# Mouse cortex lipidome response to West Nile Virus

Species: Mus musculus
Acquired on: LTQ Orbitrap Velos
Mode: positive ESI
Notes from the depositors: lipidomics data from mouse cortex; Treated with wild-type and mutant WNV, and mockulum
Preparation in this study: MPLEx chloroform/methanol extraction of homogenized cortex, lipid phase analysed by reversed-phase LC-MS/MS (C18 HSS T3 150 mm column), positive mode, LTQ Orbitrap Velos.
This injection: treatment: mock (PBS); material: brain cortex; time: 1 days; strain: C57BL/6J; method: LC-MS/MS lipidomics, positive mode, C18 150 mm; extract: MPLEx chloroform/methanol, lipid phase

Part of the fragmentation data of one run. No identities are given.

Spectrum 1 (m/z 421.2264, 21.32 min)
++++ (70-100%):
365.1656
++ (10-30%):
266.2839	267.2871
+ (0-10%):
309.1033

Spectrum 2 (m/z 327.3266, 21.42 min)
++++ (70-100%):
250.9070	282.3357	309.2454
+++ (30-70%):
299.3101
++ (10-30%):
175.1805	227.2813	239.1675	257.0053	283.2979	295.0822

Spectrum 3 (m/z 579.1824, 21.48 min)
++++ (70-100%):
499.2045
+++ (30-70%):
523.1852
++ (10-30%):
561.4739
+ (0-10%):
415.1307	443.2538	500.1733	517.3510	534.2989	535.2740	560.3210

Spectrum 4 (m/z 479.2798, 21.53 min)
++++ (70-100%):
273.0699	461.4990
+++ (30-70%):
227.0422	419.4519	423.2741	424.4255	434.1689	460.8969
++ (10-30%):
213.0338	425.4321

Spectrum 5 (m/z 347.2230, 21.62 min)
++++ (70-100%):
330.1773
+++ (30-70%):
206.1011	264.2283
+ (0-10%):
170.0558

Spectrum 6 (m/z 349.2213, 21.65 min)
++++ (70-100%):
332.1357
+++ (30-70%):
266.0823
++ (10-30%):
170.0958	207.9962
+ (0-10%):
144.1077	206.0049	265.1796	331.1944	333.1568

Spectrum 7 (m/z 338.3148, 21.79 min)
++++ (70-100%):
320.3201	321.2740
++ (10-30%):
192.1753	205.0450	212.1692	216.1354	246.2265	263.0378	292.2480	302.1343

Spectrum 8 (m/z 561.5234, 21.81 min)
++++ (70-100%):
281.1784
+++ (30-70%):
280.2285	282.2361
++ (10-30%):
264.2855	501.3751	543.4012	544.5315
+ (0-10%):
246.2071	263.1995	552.5237

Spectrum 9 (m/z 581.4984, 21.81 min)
++++ (70-100%):
501.2177
+++ (30-70%):
184.0730	189.0749	320.2422	341.3049	433.1545	445.1501	525.1218
++ (10-30%):
393.2956	440.3386

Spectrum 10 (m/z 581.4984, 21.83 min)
++++ (70-100%):
440.3790	501.2000
+++ (30-70%):
393.2709	525.2941	563.3701
++ (10-30%):
302.1488	496.2316	523.3090	524.4118	538.3537

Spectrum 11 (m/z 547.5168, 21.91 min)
++++ (70-100%):
146.9815
+++ (30-70%):
342.3073	488.2821
++ (10-30%):
147.9847	341.3041	461.2628
+ (0-10%):
104.1068	207.9969	443.2522	487.2764

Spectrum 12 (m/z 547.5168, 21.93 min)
++++ (70-100%):
488.3214
++ (10-30%):
280.2644	487.2846	529.3818	530.3851
+ (0-10%):
268.2691	443.2945	461.2831	489.3466
